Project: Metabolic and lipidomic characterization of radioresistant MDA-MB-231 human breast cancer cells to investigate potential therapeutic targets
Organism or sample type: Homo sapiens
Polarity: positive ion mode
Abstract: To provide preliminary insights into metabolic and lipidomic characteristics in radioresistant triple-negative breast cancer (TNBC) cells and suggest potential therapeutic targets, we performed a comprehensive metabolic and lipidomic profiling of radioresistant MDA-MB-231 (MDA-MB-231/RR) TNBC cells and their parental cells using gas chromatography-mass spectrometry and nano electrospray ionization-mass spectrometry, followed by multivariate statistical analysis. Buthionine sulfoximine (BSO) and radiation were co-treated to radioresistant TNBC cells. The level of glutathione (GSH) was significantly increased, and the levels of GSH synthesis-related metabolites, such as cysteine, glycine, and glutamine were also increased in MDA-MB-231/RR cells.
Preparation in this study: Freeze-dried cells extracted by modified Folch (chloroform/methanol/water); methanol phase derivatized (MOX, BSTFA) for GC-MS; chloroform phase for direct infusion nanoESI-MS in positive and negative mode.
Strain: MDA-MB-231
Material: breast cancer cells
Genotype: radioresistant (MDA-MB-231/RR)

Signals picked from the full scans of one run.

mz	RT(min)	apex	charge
1009.5	0.48	3.5e4	-
820.2	0.48	3.5e4	-
1014.3	0.48	3.1e4	-
803.0	0.48	1.0e5	1
768.5	0.48	3.0e4	-
788.6	0.48	5.7e4	-
720.4	0.48	4.0e4	-
720.6	0.48	3.8e4	-
801.7	0.48	6.7e4	-
815.1	0.48	3.6e4	-
816.3	0.48	3.0e4	-
506.6	0.49	1.1e5	-
1010.8	0.49	6.0e4	-
704.6	0.49	2.9e4	-
810.5	0.49	2.8e4	1
758.6	0.49	4.2e4	-
786.0	0.49	4.2e4	-
1009.0	0.49	3.4e4	-
594.0	0.49	2.9e4	-
797.1	0.49	2.7e4	-
786.9	0.50	1.0e5	-
612.0	0.50	3.2e4	-
746.5	0.50	3.2e4	1
762.6	0.50	2.8e4	-
1010.4	0.50	4.4e4	-
608.8	0.50	4.3e4	-
593.8	0.50	2.9e4	-
1011.9	0.50	8.2e4	-
788.3	0.50	5.1e4	-
532.2	0.50	3.3e4	1
563.1	0.50	3.3e4	-
785.1	0.50	2.9e4	-
784.7	0.50	3.3e4	-
815.2	0.50	3.1e4	-
805.1	0.50	2.8e4	-
819.0	0.51	6.6e4	-
786.2	0.51	5.8e4	-
985.0	0.51	3.5e4	-
758.2	0.51	3.1e4	-
593.0	0.51	3.4e4	-
594.4	0.51	3.0e4	-
762.0	0.51	3.8e4	-
895.1	0.51	3.1e4	-
594.6	0.51	4.2e4	1
703.4	0.51	2.7e4	-
761.6	0.52	6.6e4	-
819.9	0.52	4.3e4	-
579.0	0.52	3.3e4	-
774.6	0.52	2.8e4	-
789.4	0.52	3.3e4	-
718.6	0.52	2.9e4	-
611.0	0.52	3.9e4	-
720.4	0.52	4.1e4	-
803.8	0.53	5.5e4	-
761.2	0.53	4.3e4	-
785.9	0.53	3.6e4	-
733.5	0.53	2.9e4	-
797.8	0.53	2.7e4	-
816.7	0.53	3.1e4	-
816.8	0.53	3.1e4	-
820.6	0.53	2.8e4	-
800.4	0.53	4.9e4	-
593.3	0.53	3.4e4	-
1012.5	0.53	6.5e4	-
507.6	0.54	4.7e4	-
532.2	0.54	3.6e4	1
820.3	0.54	3.5e4	-
626.9	0.54	2.8e4	-
823.0	0.54	2.8e4	-
803.7	0.54	6.0e4	-
585.1	0.54	3.8e4	-
594.9	0.54	3.6e4	-
760.7	0.54	8.9e4	-
1010.9	0.54	8.3e4	-
732.5	0.54	6.0e4	-
595.3	0.54	3.7e4	-
801.9	0.55	6.2e4	-
746.5	0.55	3.5e4	-
833.0	0.55	3.1e4	-
744.4	0.55	2.7e4	-
1012.3	0.55	9.4e4	1
761.3	0.55	5.2e4	-
578.6	0.55	3.6e4	-
803.1	0.55	9.1e4	-
786.1	0.55	4.6e4	-
594.9	0.55	4.3e4	-
768.4	0.55	2.8e4	1
610.9	0.55	4.3e4	-
608.4	0.55	3.1e4	-
576.7	0.55	3.1e4	-
1010.4	0.56	4.3e4	-
759.7	0.56	3.0e4	-
800.9	0.56	7.8e4	-
761.5	0.56	5.6e4	-
759.5	0.56	3.3e4	-
625.5	0.56	2.8e4	-
1012.1	0.57	7.3e4	-
819.8	0.57	3.5e4	-
614.8	0.57	3.2e4	-
624.9	0.57	3.0e4	-
